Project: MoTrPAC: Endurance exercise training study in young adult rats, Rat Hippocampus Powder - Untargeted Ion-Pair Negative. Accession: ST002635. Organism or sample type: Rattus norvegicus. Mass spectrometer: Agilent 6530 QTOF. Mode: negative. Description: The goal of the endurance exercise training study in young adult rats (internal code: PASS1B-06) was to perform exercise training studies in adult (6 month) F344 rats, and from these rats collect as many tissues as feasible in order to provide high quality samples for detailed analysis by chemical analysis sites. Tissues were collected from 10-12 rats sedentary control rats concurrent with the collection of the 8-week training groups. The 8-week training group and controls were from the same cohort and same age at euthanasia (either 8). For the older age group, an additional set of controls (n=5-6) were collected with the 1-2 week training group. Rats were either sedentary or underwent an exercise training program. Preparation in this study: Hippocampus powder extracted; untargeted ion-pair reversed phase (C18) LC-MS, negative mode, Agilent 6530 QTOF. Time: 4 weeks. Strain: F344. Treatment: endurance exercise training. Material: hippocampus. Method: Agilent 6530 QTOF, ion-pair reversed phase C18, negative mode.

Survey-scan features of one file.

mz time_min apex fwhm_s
647.322 15.00 2.4e3 9
572.302 15.02 4.3e3 5
59.015 15.02 4.3e3 5
656.424 15.02 3.8e3 3
390.313 15.02 1.8e3 5
1053.341 15.02 1.7e3 5
882.528 15.02 1.7e3 4
457.238 15.02 1.6e3 4
861.256 15.02 1.6e3 5
776.278 15.02 1.5e3 5
984.994 15.02 1.5e3 5
590.392 15.02 1.3e3 5
629.244 15.02 1.3e3 5
441.236 15.02 1.1e3 5
496.312 15.04 4.7e3 5
578.346 15.04 3.9e3 5
679.247 15.04 3.8e3 6
591.292 15.04 3.2e3 5
362.237 15.04 3.0e3 5
493.338 15.04 2.0e3 5
349.204 15.04 1.9e3 5
934.178 15.04 1.9e3 5
822.610 15.04 1.7e3 5
946.231 15.04 1.4e3 5
660.342 15.04 1.4e3 4
1019.156 15.04 1.3e3 5
475.327 15.04 1.3e3 4
657.276 15.04 1.1e3 6
868.560 15.04 1.1e3 5
1104.134 15.04 1.1e3 5
337.205 15.05 4.3e3 4
470.263 15.05 2.7e3 5
568.258 15.05 2.3e3 10
764.087 15.05 2.1e3 5
764.223 15.05 1.9e3 6
312.173 15.05 1.9e3 5
849.201 15.05 1.9e3 5
130.944 15.05 1.8e3 5
767.260 15.05 1.7e3 4
387.026 15.05 1.2e3 5
474.976 15.05 1.1e3 5
598.309 15.07 5.2e3 6
594.133 15.07 3.8e3 5
421.204 15.07 2.7e3 5
679.110 15.07 2.7e3 5
1081.717 15.07 2.6e3 5
571.854 15.07 2.5e3 5
679.301 15.07 2.0e3 4
575.374 15.07 1.8e3 5
934.041 15.07 1.7e3 5
1019.021 15.07 1.7e3 5
727.643 15.07 1.6e3 5
1040.038 15.07 1.6e3 5
231.943 15.07 1.4e3 5
491.322 15.07 1.4e3 10
378.241 15.07 1.3e3 5
608.342 15.07 1.3e3 4
604.358 15.10 2.2e3 11
470.225 15.12 3.6e3 4
494.261 15.12 2.8e3 4
826.723 15.12 2.8e3 4
594.088 15.12 2.7e3 4
667.574 15.12 1.6e3 4
822.551 15.12 1.5e3 4
919.442 15.12 1.4e3 4
537.216 15.12 1.4e3 4
396.116 15.12 1.3e3 4
316.897 15.12 1.3e3 4
508.185 15.12 1.3e3 4
1052.255 15.12 1.3e3 4
980.944 15.14 5.1e3 4
1067.103 15.14 4.8e3 4
1052.571 15.14 4.0e3 4
59.010 15.14 3.9e3 4
956.046 15.14 3.4e3 4
573.378 15.14 3.1e3 4
730.564 15.14 2.8e3 4
607.215 15.14 2.6e3 4
389.280 15.14 2.5e3 4
724.246 15.14 2.3e3 4
629.272 15.14 1.9e3 4
297.131 15.14 1.8e3 4
835.470 15.14 1.7e3 4
389.972 15.14 1.5e3 4
1039.958 15.14 1.5e3 4
934.106 15.14 1.4e3 4
573.263 15.14 1.4e3 4
480.273 15.14 1.2e3 4
680.292 15.14 1.2e3 5
714.166 15.14 1.2e3 4
474.942 15.14 1.2e3 4
1004.543 15.14 1.1e3 4
1152.075 15.15 3.8e3 4
679.196 15.15 2.9e3 4
1137.542 15.15 2.6e3 4
571.809 15.15 2.2e3 4
468.993 15.15 1.5e3 4
984.921 15.15 1.2e3 4
924.371 15.20 5.0e3 5
826.786 15.20 4.1e3 5
741.809 15.20 3.7e3 5
425.258 15.20 3.6e3 4
996.741 15.20 3.2e3 6
496.313 15.20 3.1e3 10
570.331 15.20 2.1e3 17
432.216 15.20 2.1e3 7
401.898 15.20 2.1e3 5
743.410 15.20 2.0e3 6
729.394 15.20 1.4e3 4
946.356 15.20 1.2e3 4
546.302 15.22 4.4e3 7
563.272 15.22 4.3e3 6
470.265 15.22 3.4e3 9
673.370 15.22 3.3e3 8
526.296 15.22 2.8e3 5
716.256 15.22 2.5e3 5
648.249 15.22 2.4e3 5
801.234 15.22 2.3e3 5
733.226 15.22 2.1e3 5
818.203 15.22 1.5e3 4
631.332 15.22 1.2e3 6
903.183 15.22 1.2e3 5
1056.162 15.22 1.2e3 6
719.277 15.22 1.1e3 5
983.994 15.24 4.7e3 140
1008.223 15.24 4.6e3 5
1093.200 15.24 4.0e3 5
527.337 15.24 3.0e3 6
1104.683 15.24 2.6e3 4
1178.176 15.24 2.5e3 5
469.284 15.24 2.5e3 6
1189.658 15.24 2.0e3 4
549.319 15.24 1.8e3 7
543.326 15.24 1.6e3 6
540.348 15.24 1.5e3 4
461.320 15.24 1.5e3 6
886.213 15.24 1.4e3 5
369.219 15.24 1.2e3 6
971.187 15.24 1.2e3 5
687.384 15.25 4.3e3 9
568.326 15.25 3.1e3 7
670.391 15.25 2.6e3 9
723.383 15.25 2.1e3 6
513.310 15.25 1.8e3 8
760.427 15.25 1.7e3 8
652.384 15.25 1.7e3 8
458.350 15.25 1.5e3 9
750.318 15.25 1.5e3 6
491.323 15.25 1.3e3 11
141.017 15.25 1.2e3 18
792.190 15.25 1.1e3 7
537.256 15.27 4.4e3 8
481.331 15.27 3.4e3 4
684.409 15.27 3.4e3 9
613.288 15.27 2.8e3 8
622.234 15.27 2.6e3 6
720.403 15.27 1.9e3 13
707.210 15.27 1.8e3 6
1026.319 15.27 1.8e3 7
1041.634 15.27 1.2e3 8
737.398 15.27 1.2e3 13
566.501 15.27 1.2e3 6
877.166 15.27 1.2e3 6
390.000 15.27 1.1e3 14
309.205 15.29 4.3e3 7
950.387 15.29 2.9e3 6
1075.693 15.29 2.8e3 12
534.281 15.29 2.5e3 7
528.474 15.29 2.1e3 13
1023.643 15.29 1.9e3 6
806.500 15.29 1.9e3 12
1019.650 15.29 1.6e3 7
1117.567 15.29 1.3e3 5
619.262 15.29 1.3e3 5
888.303 15.29 1.1e3 10
480.309 15.30 5.2e3 11
813.257 15.30 5.1e3 11
605.477 15.30 4.4e3 4
312.179 15.30 4.4e3 6
1134.657 15.30 4.0e3 6
970.135 15.30 2.7e3 6
1032.587 15.30 2.5e3 6
804.536 15.30 2.3e3 5
807.509 15.30 2.0e3 6
394.181 15.30 1.7e3 11
277.219 15.30 1.6e3 5
820.516 15.30 1.4e3 14
891.283 15.30 1.3e3 8
477.393 15.30 1.2e3 4
721.328 15.32 4.5e3 9
718.353 15.32 4.3e3 9
724.302 15.32 4.1e3 10
809.279 15.32 2.3e3 9
391.209 15.32 2.2e3 8
1131.682 15.32 1.7e3 6
894.259 15.32 1.6e3 5
441.205 15.32 1.2e3 5
1023.487 15.32 1.1e3 18
281.249 15.34 5.0e3 7
461.292 15.34 3.4e3 9
1045.667 15.34 2.7e3 5
806.304 15.34 2.4e3 8
351.221 15.34 1.8e3 8
1067.650 15.34 1.7e3 6
803.330 15.34 1.6e3 12
561.354 15.34 1.4e3 11
1152.163 15.35 5.0e3 13
143.992 15.35 3.8e3 10
321.211 15.35 2.8e3 4
569.343 15.35 2.0e3 11
484.365 15.35 2.0e3 7
1152.625 15.35 1.6e3 7
572.316 15.37 3.9e3 11
1052.334 15.37 2.2e3 7
814.259 15.37 1.8e3 11
742.270 15.37 1.5e3 9
1143.577 15.37 1.5e3 12
487.339 15.37 1.2e3 10
973.625 15.38 3.8e3 13
389.309 15.38 3.5e3 27
648.249 15.38 3.0e3 6
1058.604 15.38 1.7e3 7
421.237 15.38 1.4e3 6
903.180 15.38 1.4e3 12
713.400 15.38 1.4e3 10
494.329 15.38 1.3e3 9
529.474 15.38 1.2e3 10
827.250 15.38 1.2e3 12
381.246 15.38 1.1e3 15
560.300 15.40 3.3e3 7
552.333 15.40 2.0e3 8
1076.698 15.40 1.5e3 12
495.301 15.40 1.2e3 39
1163.646 15.42 5.0e3 13
1189.662 15.42 3.4e3 6
999.641 15.42 2.9e3 6
729.385 15.42 2.5e3 10
750.319 15.42 2.2e3 8
733.226 15.42 2.1e3 9
1084.619 15.42 1.5e3 5
524.310 15.42 1.5e3 4
1101.709 15.42 1.4e3 5
683.390 15.42 1.4e3 7
818.204 15.42 1.3e3 10
744.369 15.42 1.3e3 9
435.252 15.42 1.3e3 6
1093.201 15.43 5.1e3 11
395.248 15.43 2.6e3 5
630.377 15.43 2.4e3 8
747.341 15.43 1.9e3 7
566.362 15.43 1.4e3 10
835.294 15.43 1.3e3 8
715.368 15.43 1.1e3 6
822.572 15.45 4.5e3 4
494.214 15.45 2.9e3 6
633.353 15.45 2.7e3 15
678.398 15.45 1.6e3 9
907.535 15.45 1.2e3 8
457.402 15.45 1.2e3 4
387.026 15.45 1.2e3 21
1178.179 15.47 3.7e3 11
677.454 15.47 3.1e3 5
678.457 15.47 2.3e3 4
821.435 15.47 2.2e3 5
439.274 15.47 2.1e3 5
491.238 15.47 2.0e3 5
497.188 15.47 2.0e3 5
823.612 15.47 1.5e3 19
933.557 15.47 1.3e3 5
774.566 15.48 4.9e3 6
603.439 15.48 4.6e3 4
748.550 15.48 3.2e3 8
984.152 15.48 2.6e3 7
725.324 15.48 1.9e3 8
681.322 15.48 1.6e3 6
499.228 15.48 1.4e3 8
420.199 15.50 4.9e3 4
529.425 15.50 4.9e3 5
241.217 15.50 4.2e3 6
769.276 15.50 3.5e3 5
417.224 15.50 3.1e3 6
423.174 15.50 2.1e3 5
608.323 15.50 2.0e3 8
939.231 15.50 1.7e3 7
1024.208 15.50 1.5e3 6
1109.185 15.50 1.4e3 5
1194.160 15.50 1.1e3 7
854.254 15.52 2.2e3 7
537.320 15.52 1.7e3 6
681.373 15.52 1.7e3 11
653.455 15.53 4.9e3 5
521.261 15.53 3.2e3 8
606.239 15.53 2.3e3 6
691.216 15.53 2.2e3 7
909.559 15.53 1.9e3 5
664.414 15.53 1.8e3 6
946.150 15.53 1.6e3 6
630.300 15.53 1.5e3 9
776.193 15.53 1.5e3 8
527.327 15.53 1.2e3 6
925.542 15.53 1.1e3 4
654.364 15.53 1.1e3 8
707.392 15.53 1.1e3 14
634.219 15.55 2.0e3 9
557.390 15.55 1.9e3 8
762.504 15.55 1.9e3 5
726.394 15.55 1.6e3 10
883.542 15.55 1.5e3 7
483.300 15.55 1.4e3 10
971.864 15.55 1.3e3 9
1031.124 15.55 1.3e3 5
1116.103 15.55 1.1e3 5
485.144 15.57 5.2e3 6
737.488 15.57 5.2e3 7
796.436 15.57 4.5e3 6
558.262 15.57 3.7e3 5
558.166 15.57 3.3e3 8
799.411 15.57 3.2e3 6
1040.655 15.57 2.6e3 5
1037.680 15.57 1.9e3 4
637.195 15.57 1.7e3 6
793.461 15.57 1.7e3 6
881.415 15.57 1.7e3 5
861.170 15.57 1.6e3 6
884.389 15.57 1.5e3 6
471.263 15.57 1.5e3 15
971.168 15.57 1.1e3 6
555.191 15.58 4.0e3 7
549.243 15.58 4.0e3 7
390.269 15.58 3.4e3 6
631.257 15.58 3.4e3 6
609.278 15.58 3.1e3 8
716.235 15.58 2.2e3 7
640.169 15.58 1.8e3 7
801.217 15.58 1.7e3 7
886.192 15.58 1.2e3 8
983.141 15.58 1.1e3 5
541.327 15.60 2.1e3 9
130.945 15.60 1.9e3 12
609.351 15.60 1.2e3 18
511.303 15.62 2.8e3 8
873.502 15.62 1.8e3 9
538.350 15.62 1.1e3 11
723.374 15.62 1.1e3 6
788.521 15.63 4.8e3 5
1142.118 15.63 4.7e3 10
601.418 15.63 4.6e3 6
571.337 15.63 3.2e3 9
567.439 15.63 2.9e3 6
1032.565 15.63 2.7e3 5
947.585 15.63 2.4e3 5
714.256 15.63 1.2e3 10
921.509 15.63 1.2e3 15
939.524 15.63 1.2e3 18
983.644 15.63 1.2e3 5
605.455 15.65 3.8e3 6
925.605 15.65 2.9e3 6
629.280 15.65 2.5e3 7
626.307 15.65 2.1e3 7
1117.543 15.65 1.7e3 6
882.616 15.65 1.3e3 34
496.303 15.65 1.2e3 7
568.358 15.67 2.8e3 8
323.221 15.67 1.9e3 6
711.283 15.67 1.4e3 12
446.213 15.67 1.3e3 6
948.523 15.67 1.1e3 26
405.224 15.67 1.1e3 7
433.283 15.68 1.3e3 6
567.343 15.70 3.8e3 8
564.366 15.70 2.1e3 10
998.168 15.70 1.9e3 6
955.972 15.70 1.2e3 34
822.274 15.70 1.2e3 5
660.351 15.70 1.1e3 6
914.504 15.70 1.1e3 53
634.338 15.72 3.2e3 10
923.524 15.72 1.6e3 15
480.310 15.73 3.6e3 6
438.298 15.73 1.2e3 7
905.523 15.73 1.1e3 12
805.439 15.75 3.6e3 6
627.433 15.75 1.8e3 5
947.523 15.75 1.2e3 30
551.033 15.75 1.2e3 20
905.511 15.75 1.2e3 36
543.342 15.77 3.5e3 9
540.368 15.77 1.8e3 11
565.289 15.77 1.6e3 6
974.382 15.77 1.2e3 4
930.507 15.77 1.1e3 35
798.275 15.77 1.1e3 10
586.355 15.78 5.2e3 8
952.402 15.78 2.6e3 7
361.237 15.78 2.5e3 12
364.211 15.78 2.5e3 14
1010.239 15.78 2.0e3 7
464.312 15.80 2.9e3 7
316.921 15.80 2.4e3 16
415.308 15.80 2.2e3 6
